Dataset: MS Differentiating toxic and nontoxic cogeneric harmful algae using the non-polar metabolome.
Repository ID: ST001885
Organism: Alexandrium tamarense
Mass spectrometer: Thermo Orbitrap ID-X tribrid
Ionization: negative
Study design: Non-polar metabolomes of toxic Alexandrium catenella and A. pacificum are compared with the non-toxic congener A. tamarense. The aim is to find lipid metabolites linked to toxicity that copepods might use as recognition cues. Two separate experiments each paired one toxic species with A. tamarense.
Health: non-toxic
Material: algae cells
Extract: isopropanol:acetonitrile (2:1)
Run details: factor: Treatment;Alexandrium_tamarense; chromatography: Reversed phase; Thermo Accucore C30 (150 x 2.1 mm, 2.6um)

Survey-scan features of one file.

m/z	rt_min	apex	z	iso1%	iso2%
862.569	2.48	1.0e5	-	-	-
953.047	2.48	9.1e4	-	-	-
226.995	2.48	7.9e4	-	-	-
244.986	2.48	7.3e4	-	-	-
623.142	2.48	7.3e4	-	-	-
755.470	2.49	2.5e5	-	-	-
405.268	2.49	1.8e5	-	-	-
903.526	2.49	1.5e5	-	-	-
1365.976	2.49	1.4e5	-	-	-
323.013	2.49	1.1e5	-	-	-
581.022	2.49	7.9e4	-	-	-
332.998	2.49	7.7e4	-	-	-
1135.571	2.49	7.5e4	-	-	-
419.032	2.49	7.0e4	-	-	-
485.349	2.50	3.2e5	1	36	-
930.574	2.50	2.4e5	1	47	-
595.421	2.50	1.9e5	1	52	-
913.601	2.50	1.1e5	1	54	-
241.011	2.50	9.3e4	-	-	-
742.444	2.50	3.1e5	1	42	-
845.471	2.50	2.8e5	-	-	-
657.375	2.50	2.4e5	1	52	-
830.543	2.50	1.9e5	1	59	-
683.416	2.50	1.4e5	1	50	-
548.361	2.50	1.3e5	-	-	-
912.561	2.50	1.2e5	-	-	-
1299.638	2.50	1.1e5	1	93	-
856.437	2.50	1.1e5	-	-	-
192.989	2.50	1.0e5	-	-	-
513.381	2.50	9.7e4	-	-	-
433.012	2.50	7.5e4	-	-	-
744.454	2.51	2.1e5	-	-	-
781.420	2.51	1.6e5	1	57	-
659.391	2.51	9.7e4	-	-	-
631.396	2.51	9.4e4	-	-	-
250.995	2.51	8.5e4	-	-	-
505.011	2.51	8.1e4	-	-	-
465.018	2.51	7.9e4	-	-	-
894.596	2.51	7.4e4	-	-	-
355.321	2.51	7.2e4	-	-	-
962.637	2.52	3.0e5	1	72	19
481.427	2.52	1.5e5	-	-	-
815.508	2.52	1.5e5	1	68	-
373.010	2.52	1.3e5	-	-	-
368.317	2.52	1.3e5	-	-	-
311.259	2.52	1.2e5	-	-	-
995.193	2.52	1.2e5	-	-	-
469.030	2.52	1.1e5	-	-	-
586.312	2.52	9.6e4	-	-	-
358.994	2.52	9.3e4	-	-	-
391.001	2.52	8.6e4	-	-	-
1109.170	2.52	7.9e4	-	-	-
218.989	2.52	7.9e4	-	-	-
451.039	2.52	7.8e4	-	-	-
667.421	2.52	7.6e4	-	-	-
236.996	2.52	7.1e4	-	-	-
876.585	2.53	3.7e5	1	66	17
327.290	2.53	3.1e5	1	30	-
857.506	2.53	2.8e5	-	-	-
898.606	2.53	2.0e5	1	57	-
840.442	2.53	1.6e5	-	-	-
776.383	2.53	1.3e5	-	-	-
819.490	2.53	1.1e5	1	52	-
962.585	2.53	1.0e5	-	-	-
488.266	2.53	9.9e4	-	-	-
1019.590	2.53	9.5e4	1	62	-
305.023	2.53	7.6e4	-	-	-
333.018	2.53	7.4e4	-	-	-
401.005	2.53	7.0e4	-	-	-
1137.586	2.54	3.3e5	1	65	-
951.553	2.54	2.7e5	1	59	75
772.501	2.54	2.0e5	1	59	-
917.542	2.54	1.9e5	1	47	-
897.462	2.54	7.0e4	-	-	-
1029.569	2.55	3.9e5	1	53	29
1075.559	2.55	3.7e5	1	70	34
299.099	2.55	2.3e5	-	-	-
874.569	2.55	1.5e5	1	74	-
641.107	2.55	1.2e5	-	-	-
880.595	2.55	1.2e5	-	-	-
451.002	2.55	8.0e4	-	-	-
440.998	2.55	7.0e4	-	-	-
545.026	2.55	7.0e4	-	-	-
327.254	2.56	3.3e5	-	-	-
961.518	2.56	3.2e5	1	61	-
345.104	2.56	1.3e5	-	-	-
961.582	2.56	1.1e5	-	-	-
1109.493	2.56	1.0e5	-	-	-
978.572	2.56	1.0e5	-	-	-
871.590	2.56	8.8e4	-	-	-
501.036	2.56	7.6e4	-	-	-
481.013	2.56	7.4e4	-	-	-
671.391	2.56	7.2e4	-	-	-
1665.957	2.56	7.0e4	-	-	-
727.418	2.57	1.3e5	1	52	-
684.451	2.57	1.2e5	1	55	-
613.385	2.57	1.2e5	-	-	-
803.496	2.57	8.3e4	-	-	-
681.413	2.57	8.2e4	-	-	-
569.022	2.57	7.8e4	-	-	-
1711.958	2.57	7.2e4	1	100	-
1624.927	2.58	1.5e5	-	-	-
837.548	2.58	1.5e5	-	-	-
685.433	2.58	1.0e5	-	-	-
919.547	2.58	8.6e4	1	68	-
881.575	2.58	8.1e4	-	-	-
898.554	2.58	8.0e4	-	-	-
977.599	2.59	4.1e5	1	58	27
1087.495	2.59	3.6e5	1	83	-
927.512	2.59	2.7e5	1	59	-
1685.941	2.59	2.3e5	1	100	53
990.507	2.59	2.0e5	1	49	-
641.381	2.59	1.6e5	1	37	-
967.569	2.59	1.5e5	-	-	-
882.559	2.59	1.3e5	-	-	-
903.657	2.59	1.3e5	-	-	-
911.585	2.59	1.3e5	1	53	-
685.407	2.59	1.3e5	-	-	-
785.506	2.59	1.1e5	-	-	-
898.573	2.59	8.7e4	-	-	-
884.575	2.59	7.8e4	-	-	-
655.421	2.60	3.2e5	-	-	-
1856.033	2.60	2.1e5	1	153	96
425.306	2.60	1.4e5	-	-	-
681.458	2.60	1.2e5	-	-	-
978.532	2.60	9.7e4	-	-	-
999.513	2.60	9.3e4	1	71	-
1045.588	2.60	8.8e4	1	94	-
1091.578	2.60	8.7e4	-	-	-
928.502	2.60	7.7e4	-	-	-
1971.025	2.60	7.4e4	1	100	-
767.451	2.61	2.8e5	1	53	-
423.384	2.61	2.6e5	1	32	-
475.328	2.61	2.6e5	1	36	-
890.601	2.61	1.4e5	1	52	-
831.490	2.61	1.3e5	1	42	-
1565.964	2.61	1.2e5	-	-	-
786.450	2.61	1.2e5	-	-	-
425.400	2.61	1.1e5	-	-	-
1265.982	2.61	8.9e4	-	-	-
896.590	2.61	8.7e4	-	-	-
927.496	2.61	7.4e4	-	-	-
853.580	2.62	2.7e5	1	57	-
1162.920	2.62	2.6e5	-	-	-
477.344	2.62	1.8e5	-	-	-
573.355	2.62	1.4e5	-	-	-
1033.574	2.62	1.2e5	1	57	-
655.396	2.62	1.1e5	-	-	-
767.510	2.62	9.3e4	-	-	-
439.391	2.62	8.3e4	-	-	-
483.009	2.62	7.2e4	-	-	-
1905.052	2.62	4.0e5	-	-	-
375.315	2.62	3.8e5	-	-	-
463.310	2.62	2.9e5	-	-	-
159.975	2.62	1.7e5	-	-	-
499.322	2.62	1.6e5	-	-	-
1009.208	2.62	1.5e5	-	-	-
377.312	2.62	1.3e5	-	-	-
619.345	2.62	1.1e5	-	-	-
453.395	2.62	8.7e4	-	-	-
273.017	2.62	8.7e4	-	-	-
929.596	2.62	7.0e4	-	-	-
459.363	2.63	4.0e5	1	42	-
355.158	2.63	3.2e5	-	-	-
773.448	2.63	1.4e5	1	51	-
886.554	2.63	9.9e4	-	-	-
493.427	2.63	8.1e4	-	-	-
750.409	2.63	7.2e4	-	-	-
664.479	2.64	3.8e5	1	49	-
1014.534	2.64	1.4e5	-	-	-
1366.981	2.64	8.0e4	-	-	-
729.178	2.64	7.9e4	-	-	-
959.002	2.64	7.7e4	-	-	-
927.581	2.64	7.1e4	-	-	-
255.233	2.65	1.4e5	-	-	-
667.479	2.65	1.2e5	-	-	-
811.464	2.65	1.1e5	-	-	-
967.907	2.65	9.3e4	-	-	-
173.435	2.66	3.1e5	-	-	-
1003.528	2.66	1.7e5	1	69	-
721.420	2.66	1.4e5	-	-	-
698.521	2.66	1.1e5	-	-	-
992.522	2.67	3.8e5	1	75	-
966.917	2.67	1.7e5	-	-	-
1185.768	2.67	1.6e5	-	-	-
984.261	2.67	1.5e5	-	-	-
597.390	2.67	1.3e5	-	-	-
883.590	2.67	1.3e5	1	50	-
852.568	2.67	1.1e5	-	-	-
788.486	2.67	7.5e4	-	-	-
902.549	2.68	2.0e5	1	57	-
748.429	2.68	2.0e5	-	-	-
425.306	2.68	1.7e5	-	-	-
905.531	2.68	1.1e5	-	-	-
735.450	2.68	1.1e5	1	59	-
755.474	2.68	1.0e5	-	-	-
985.278	2.68	9.5e4	-	-	-
673.344	2.68	8.3e4	-	-	-
981.582	2.69	2.9e5	1	64	-
837.548	2.69	2.7e5	1	50	-
